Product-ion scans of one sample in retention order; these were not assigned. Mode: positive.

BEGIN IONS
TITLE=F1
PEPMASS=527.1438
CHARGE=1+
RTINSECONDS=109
66.921 3
93.002 3
185.024 5
191.041 4
203.034 24
221.044 9
243.019 5
245.044 80
261.029 12
263.055 11
279.039 20
305.065 16
321.050 10
347.096 27
359.096 5
365.107 34
381.077 4
389.471 4
399.315 4
407.097 100
437.113 5
467.119 6
486.751 3
506.252 4
END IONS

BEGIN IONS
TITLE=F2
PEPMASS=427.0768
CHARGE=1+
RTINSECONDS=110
82.883 5
94.958 5
158.996 15
170.996 11
177.007 13
189.008 7
201.007 21
219.018 20
231.018 7
237.028 5
243.018 40
261.028 100
279.039 94
321.049 43
336.243 11
336.298 6
336.380 7
381.071 8
399.081 32
427.076 22
END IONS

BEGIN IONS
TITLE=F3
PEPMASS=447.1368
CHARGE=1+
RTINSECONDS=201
51.049 2
52.986 2
183.974 3
201.007 3
219.017 7
243.044 8
261.028 4
261.054 100
267.052 3
279.065 66
283.113 3
284.069 4
285.063 4
316.062 13
319.395 3
322.089 4
333.246 3
386.117 5
402.113 18
430.107 18
439.825 3
447.133 37
END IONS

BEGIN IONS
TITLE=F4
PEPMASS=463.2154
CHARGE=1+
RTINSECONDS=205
64.992 4
71.990 5
187.217 5
322.092 13
336.048 10
336.083 10
386.662 6
463.217 100
END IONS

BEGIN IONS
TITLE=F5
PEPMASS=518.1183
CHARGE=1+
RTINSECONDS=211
59.016 2
237.029 4
295.294 3
340.071 16
358.081 86
358.125 6
376.092 8
472.113 100
END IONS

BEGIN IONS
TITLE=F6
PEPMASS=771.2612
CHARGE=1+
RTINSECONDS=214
261.063 4
279.075 26
297.085 4
303.075 15
321.086 100
339.098 3
345.085 19
354.093 2
361.116 4
363.096 38
405.106 27
423.118 11
END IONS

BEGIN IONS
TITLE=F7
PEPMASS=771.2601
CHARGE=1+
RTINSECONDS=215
261.065 3
279.075 20
297.086 3
303.075 12
321.086 100
339.096 3
345.085 16
361.117 4
363.096 34
405.106 29
423.118 12
771.254 2
END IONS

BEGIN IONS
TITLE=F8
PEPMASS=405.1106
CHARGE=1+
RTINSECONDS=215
52.056 4
92.936 4
93.101 4
98.095 4
147.115 4
261.067 8
279.075 100
297.087 20
303.072 5
321.086 62
345.085 16
363.097 36
405.114 11
END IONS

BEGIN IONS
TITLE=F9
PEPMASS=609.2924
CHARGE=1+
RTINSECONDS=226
142.086 7
146.060 34
148.076 10
243.149 8
269.129 4
270.111 9
287.139 100
305.150 26
326.702 2
390.181 7
432.194 4
531.261 8
END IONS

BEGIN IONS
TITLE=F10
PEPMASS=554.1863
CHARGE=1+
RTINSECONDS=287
386.142 16
504.147 4
522.158 100
554.181 88
END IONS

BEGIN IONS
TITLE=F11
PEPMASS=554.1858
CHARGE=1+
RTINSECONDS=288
197.044 2
386.142 18
504.146 4
522.158 93
554.180 100
END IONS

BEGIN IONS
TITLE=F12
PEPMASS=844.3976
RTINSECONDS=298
295.169 10
297.185 30
313.180 4
315.196 10
341.175 100
359.185 26
END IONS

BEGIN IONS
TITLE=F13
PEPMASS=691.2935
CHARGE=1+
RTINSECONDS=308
57.015 5
127.040 5
127.109 5
154.047 5
181.050 100
182.053 40
193.050 10
207.064 7
265.897 6
311.139 5
397.885 5
508.099 6
647.303 44
691.289 90
END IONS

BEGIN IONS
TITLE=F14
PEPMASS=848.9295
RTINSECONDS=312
127.039 19
145.049 61
163.060 23
167.070 5
179.070 5
189.076 10
195.065 6
209.081 5
211.096 5
213.075 5
231.086 6
239.091 30
257.102 37
258.105 6
275.112 73
276.116 12
281.190 45
282.193 10
283.205 5
299.200 100
300.204 21
309.185 10
325.113 30
326.116 5
327.195 29
328.197 6
345.206 69
346.209 17
END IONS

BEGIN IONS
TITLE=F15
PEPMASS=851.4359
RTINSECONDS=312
127.038 11
145.050 23
146.052 8
163.060 9
201.163 16
202.167 11
233.153 9
234.156 9
239.091 8
257.102 8
275.111 12
282.193 8
295.205 38
296.209 34
299.200 15
300.203 14
301.207 7
313.216 92
314.219 100
325.112 10
331.226 44
332.230 50
345.206 9
346.209 11
791.390 17
807.365 18
835.372 22
836.375 11
END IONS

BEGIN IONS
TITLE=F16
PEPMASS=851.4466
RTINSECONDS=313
129.055 4
143.070 4
145.049 11
201.163 16
202.167 14
207.064 4
233.153 15
234.157 9
261.185 4
261.967 4
274.102 4
278.198 6
295.206 32
296.209 37
313.216 97
314.220 100
314.254 7
323.133 6
331.227 52
332.230 56
349.239 8
350.240 6
356.078 5
492.302 6
747.014 8
807.379 78
815.407 7
833.373 6
END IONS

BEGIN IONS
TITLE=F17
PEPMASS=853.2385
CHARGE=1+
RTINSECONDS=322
67.016 2
80.923 2
203.031 4
207.066 4
235.058 6
311.074 3
329.083 5
403.103 5
405.081 3
429.079 3
437.107 6
447.090 7
455.116 15
465.100 15
473.125 15
483.111 4
497.124 3
527.114 5
545.121 3
555.112 9
573.121 18
591.131 40
609.142 59
641.169 44
685.199 8
821.211 34
853.238 100
END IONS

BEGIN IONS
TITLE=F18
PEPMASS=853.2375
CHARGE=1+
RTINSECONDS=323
127.039 3
220.042 2
235.057 5
269.061 2
311.076 2
329.085 6
363.069 3
403.101 4
405.080 5
437.106 7
447.089 6
455.117 13
465.103 11
473.127 17
481.133 3
483.112 5
507.112 2
527.114 3
545.126 4
555.109 11
573.120 20
591.131 44
609.143 53
641.169 42
685.200 7
803.208 2
821.212 35
853.236 100
END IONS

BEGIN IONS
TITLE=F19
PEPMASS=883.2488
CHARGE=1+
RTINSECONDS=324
150.889 4
167.034 5
189.016 7
207.066 6
235.059 11
241.888 4
259.989 5
295.955 6
329.084 7
337.091 5
437.106 6
455.119 22
473.130 26
495.109 10
603.135 10
621.144 18
639.155 50
671.180 54
685.190 12
747.246 7
851.223 31
883.248 100
END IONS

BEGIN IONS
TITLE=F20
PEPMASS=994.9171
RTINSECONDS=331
145.050 100
146.053 23
147.054 6
163.060 34
164.064 8
189.076 14
195.066 5
231.086 8
239.091 22
240.094 11
257.102 35
258.106 16
259.107 6
275.112 88
276.116 45
277.118 19
281.190 10
282.193 8
289.092 6
299.202 6
300.205 5
319.086 11
325.113 55
326.116 34
327.118 17
344.104 8
969.400 15
970.398 9
END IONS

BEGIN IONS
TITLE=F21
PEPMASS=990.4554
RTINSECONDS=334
145.049 7
163.060 2
197.132 4
239.091 2
257.102 3
261.164 9
275.112 8
279.174 100
281.190 25
325.114 4
325.179 76
END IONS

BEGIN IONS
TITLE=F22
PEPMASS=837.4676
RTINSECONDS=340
127.038 8
145.049 19
201.164 11
202.168 8
207.065 8
239.091 9
253.195 15
254.198 9
257.102 15
271.204 12
272.209 13
275.112 22
276.115 9
279.211 14
280.214 13
297.221 52
298.225 49
313.219 7
314.220 11
315.231 100
316.235 89
325.113 12
332.231 10
333.242 45
334.246 52
449.097 8
747.229 7
819.374 17
END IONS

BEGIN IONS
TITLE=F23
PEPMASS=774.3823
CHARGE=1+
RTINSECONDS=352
222.087 2
238.082 29
240.098 6
268.093 6
286.103 100
336.097 2
398.155 29
END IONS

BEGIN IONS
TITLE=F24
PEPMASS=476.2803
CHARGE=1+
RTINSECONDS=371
53.076 5
62.991 5
97.958 5
128.075 6
181.827 6
279.884 5
446.270 33
458.267 30
476.279 100
END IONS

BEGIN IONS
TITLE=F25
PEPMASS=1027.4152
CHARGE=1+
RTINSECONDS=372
651.189 6
669.200 1
683.215 19
683.326 1
701.233 2
983.424 39
1027.414 100
END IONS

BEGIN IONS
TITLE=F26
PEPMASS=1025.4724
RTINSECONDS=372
147.044 8
193.050 34
194.053 18
239.092 14
257.102 14
275.113 13
291.088 11
319.080 46
320.085 33
321.088 20
322.091 7
337.092 100
338.095 83
339.097 64
340.101 14
355.104 19
356.106 20
357.109 14
431.054 7
519.165 9
668.150 8
699.176 12
743.742 9
745.841 12
851.340 10
852.343 9
857.392 9
864.844 9
END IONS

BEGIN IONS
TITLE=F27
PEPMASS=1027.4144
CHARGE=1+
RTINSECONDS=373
78.066 2
651.188 6
683.217 21
983.423 36
1027.413 100
END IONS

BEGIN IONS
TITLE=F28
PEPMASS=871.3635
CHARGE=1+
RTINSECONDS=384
102.925 3
105.994 4
178.172 4
219.017 8
231.244 4
245.255 4
253.760 4
273.802 4
279.037 6
345.048 4
363.058 11
381.071 9
449.098 25
681.311 10
687.194 4
825.356 100
871.360 7
END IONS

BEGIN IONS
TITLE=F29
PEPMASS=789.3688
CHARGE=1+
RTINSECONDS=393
161.049 6
315.105 73
336.169 11
336.205 12
406.253 6
445.167 12
545.784 6
745.378 100
789.365 75
END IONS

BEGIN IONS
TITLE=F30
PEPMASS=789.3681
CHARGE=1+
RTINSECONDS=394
80.045 2
161.090 3
245.129 3
246.282 3
315.105 75
445.167 13
453.262 5
651.170 3
745.376 100
789.366 91
END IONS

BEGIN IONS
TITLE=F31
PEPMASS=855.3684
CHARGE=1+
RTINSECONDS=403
245.035 6
287.044 7
320.079 5
321.048 5
349.081 6
363.060 14
381.071 8
426.893 5
449.097 19
493.123 6
790.200 6
809.364 100
851.158 5
END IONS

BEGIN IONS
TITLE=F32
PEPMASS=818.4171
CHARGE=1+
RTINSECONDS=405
61.030 4
85.029 4
95.049 25
107.034 4
113.060 13
127.039 3
145.050 6
147.029 5
153.055 4
163.060 6
175.910 2
181.050 3
187.060 3
193.036 3
199.060 100
217.071 5
240.068 3
281.231 3
299.239 6
335.259 3
586.109 3
669.649 3
END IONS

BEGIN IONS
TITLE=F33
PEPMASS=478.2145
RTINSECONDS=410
71.050 3
191.038 3
211.054 2
220.060 4
225.051 2
238.060 9
247.065 100
256.070 2
312.098 7
413.182 3
423.081 4
458.270 2
460.275 64
478.214 6
END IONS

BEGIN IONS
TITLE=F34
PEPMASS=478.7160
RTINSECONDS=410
88.896 2
191.039 4
192.001 2
204.177 3
211.055 4
238.060 10
247.065 100
247.091 5
252.849 2
256.071 3
312.096 9
413.682 4
423.081 3
460.275 50
461.283 4
478.718 4
END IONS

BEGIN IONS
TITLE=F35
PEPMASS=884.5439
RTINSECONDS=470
473.197 2
474.204 4
500.219 1
502.239 1
506.232 2
517.225 3
519.207 1
530.232 2
533.218 18
534.225 8
545.218 32
546.224 2
547.234 13
548.236 5
562.257 6
573.212 1
574.220 3
579.261 1
590.251 1
593.276 1
594.278 1
605.239 32
606.246 28
607.254 11
608.258 7
852.518 7
856.554 1
884.543 100
END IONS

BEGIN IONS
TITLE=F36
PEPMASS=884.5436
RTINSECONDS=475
473.195 3
474.205 4
475.215 1
500.220 1
506.232 2
517.223 3
529.224 1
530.232 3
533.218 17
534.225 9
545.218 32
546.225 3
547.233 15
548.237 6
562.257 6
573.213 2
574.221 4
579.266 1
580.263 1
593.275 1
594.277 1
605.239 34
606.246 27
607.254 14
608.258 9
852.516 6
856.546 2
884.543 100
END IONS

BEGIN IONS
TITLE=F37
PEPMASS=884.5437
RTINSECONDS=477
473.196 3
474.205 3
500.220 1
506.231 2
517.223 3
529.223 1
530.231 3
533.218 19
534.224 8
545.218 35
546.224 2
547.233 15
548.237 6
562.257 7
573.208 2
574.221 4
579.259 1
580.262 1
590.253 1
593.274 1
594.276 1
605.239 34
606.246 28
607.254 11
608.259 8
852.516 7
856.544 1
884.543 100
END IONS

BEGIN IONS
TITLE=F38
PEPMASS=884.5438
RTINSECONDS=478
473.197 3
474.203 3
475.213 1
506.230 2
517.222 3
530.231 3
533.218 17
534.225 9
545.218 33
546.223 2
547.234 13
548.237 5
562.257 6
573.211 2
574.221 4
579.259 1
590.253 1
593.277 1
594.278 2
605.239 32
606.246 28
607.254 11
608.258 6
824.521 1
852.518 7
856.542 1
884.543 100
END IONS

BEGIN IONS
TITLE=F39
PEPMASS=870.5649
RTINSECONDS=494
459.218 3
460.227 3
492.251 2
503.243 1
505.224 1
516.252 1
519.239 10
519.317 1
520.246 7
531.239 11
532.244 1
533.255 7
534.257 2
548.278 5
560.245 2
577.245 1
591.260 12
592.267 25
593.275 7
594.279 5
838.541 3
870.564 100
END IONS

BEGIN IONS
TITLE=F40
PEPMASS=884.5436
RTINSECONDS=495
473.195 2
474.203 3
500.221 1
506.229 1
517.222 3
529.221 1
530.229 3
533.217 15
534.224 6
545.218 29
546.221 2
547.234 12
548.237 5
562.258 6
573.213 1
574.222 3
580.261 1
592.265 1
593.276 2
594.277 3
605.240 30
606.246 25
607.254 10
608.258 6
852.518 6
856.542 1
866.536 1
884.545 100
END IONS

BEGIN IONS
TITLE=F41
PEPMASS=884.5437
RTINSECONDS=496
473.196 3
474.203 2
500.220 1
506.234 2
517.223 3
530.229 2
533.217 16
534.224 7
545.218 29
546.227 2
547.234 13
548.238 5
562.257 7
573.214 1
574.220 4
579.262 1
590.255 1
592.266 1
593.272 2
594.283 2
605.239 32
606.246 25
607.254 10
608.259 7
852.517 6
856.545 1
866.541 1
884.545 100
END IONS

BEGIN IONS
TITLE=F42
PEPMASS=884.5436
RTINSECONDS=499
473.197 2
474.204 4
500.222 1
505.223 1
506.232 3
517.225 2
530.232 3
533.217 17
534.224 8
545.218 32
546.224 2
547.233 14
548.237 5
562.259 6
573.212 1
574.222 4
579.260 1
580.264 1
593.275 2
594.281 2
605.239 35
606.246 30
607.254 11
608.259 8
852.515 8
856.546 1
866.536 1
884.545 100
END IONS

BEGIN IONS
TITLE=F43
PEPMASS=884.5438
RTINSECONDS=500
473.197 3
474.205 4
500.220 1
502.239 1
506.230 3
517.223 3
530.230 3
533.217 15
534.224 8
545.218 33
546.224 3
547.234 16
548.236 5
562.257 6
573.214 1
574.220 4
577.241 1
579.262 2
590.253 1
593.274 2
594.272 2
605.239 35
606.246 28
607.254 11
608.258 7
852.516 8
856.548 2
884.545 100
END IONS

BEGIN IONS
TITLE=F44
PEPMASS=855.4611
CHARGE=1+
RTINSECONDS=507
81.071 2
109.101 2
182.997 2
201.008 5
240.969 3
246.959 3
264.969 8
282.980 28
300.990 20
305.996 4
313.206 2
313.273 15
317.179 9
335.190 3
335.258 9
341.021 4
359.034 3
373.204 3
577.235 76
595.246 19
599.220 75
617.232 8
618.262 6
747.312 2
795.441 2
855.459 100
END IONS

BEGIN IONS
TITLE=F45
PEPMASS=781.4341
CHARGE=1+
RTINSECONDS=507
97.102 5
153.081 4
184.073 100
185.076 9
228.978 9
311.258 11
317.179 26
335.189 13
335.259 12
373.204 8
392.307 4
447.180 5
453.170 6
471.181 16
726.557 4
781.434 36
END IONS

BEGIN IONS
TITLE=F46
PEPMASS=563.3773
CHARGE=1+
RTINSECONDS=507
176.957 4
177.088 98
193.120 18
207.099 100
223.130 53
253.141 73
272.238 5
278.321 5
283.150 26
329.194 17
369.226 9
447.111 5
537.850 6
END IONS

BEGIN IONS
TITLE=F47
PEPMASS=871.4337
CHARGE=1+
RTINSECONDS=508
63.016 5
102.096 6
119.053 6
143.887 6
160.829 7
173.019 7
198.969 14
298.952 18
313.274 72
333.151 100
335.257 34
336.966 16
354.978 19
372.989 63
407.190 13
455.085 9
533.256 20
592.270 25
593.278 47
611.220 49
615.194 17
618.820 7
633.094 6
633.203 28
END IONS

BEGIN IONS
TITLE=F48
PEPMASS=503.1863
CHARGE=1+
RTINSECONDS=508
77.052 3
156.913 3
202.940 5
240.956 23
258.967 15
298.022 4
333.152 12
335.167 79
350.766 3
353.179 6
391.192 6
429.149 27
468.674 3
485.176 6
503.186 100
END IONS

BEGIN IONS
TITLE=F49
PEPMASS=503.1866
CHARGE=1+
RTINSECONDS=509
130.892 3
137.138 3
147.836 3
178.807 4
202.940 3
240.956 29
258.965 7
264.075 3
333.149 5
335.167 67
376.194 6
429.150 16
485.177 10
503.185 100
END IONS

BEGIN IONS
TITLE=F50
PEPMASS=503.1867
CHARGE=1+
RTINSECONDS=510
72.948 5
82.050 5
82.886 6
133.110 5
240.956 47
258.966 12
260.230 5
294.696 6
333.150 10
335.167 100
336.193 11
336.231 12
363.286 6
376.193 7
429.149 31
485.176 18
503.186 99
END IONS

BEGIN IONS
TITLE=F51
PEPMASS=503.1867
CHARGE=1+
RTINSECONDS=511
53.892 3
54.041 3
132.152 5
240.956 28
258.967 10
281.707 5
333.151 6
335.167 83
336.215 12
353.178 7
376.194 7
429.149 19
471.161 7
485.178 7
503.186 100
END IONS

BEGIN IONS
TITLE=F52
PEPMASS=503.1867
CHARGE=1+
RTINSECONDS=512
82.880 6
128.062 5
240.956 25
258.967 10
333.150 11
335.166 93
336.176 10
336.214 15
353.175 9
367.789 7
376.193 9
429.149 33
471.158 8
485.179 7
503.186 100
END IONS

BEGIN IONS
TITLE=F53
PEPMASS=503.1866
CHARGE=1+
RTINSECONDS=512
96.919 7
205.983 7
240.955 43
258.967 18
333.151 8
335.166 89
336.185 13
336.224 11
376.193 8
429.150 27
471.155 9
485.172 20
503.186 100
END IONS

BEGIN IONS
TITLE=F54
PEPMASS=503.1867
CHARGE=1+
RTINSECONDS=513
240.956 21
258.964 7
335.167 88
336.190 10
336.230 22
391.197 9
429.149 32
463.054 7
485.177 13
503.186 100
END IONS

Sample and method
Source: Huernia zebrina
Instrument: Orbitrap Fusion
Study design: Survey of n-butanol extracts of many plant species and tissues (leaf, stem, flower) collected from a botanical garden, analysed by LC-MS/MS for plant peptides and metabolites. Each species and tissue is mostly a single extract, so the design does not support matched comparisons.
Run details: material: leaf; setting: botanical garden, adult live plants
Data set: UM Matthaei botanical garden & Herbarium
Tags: Plant peptides
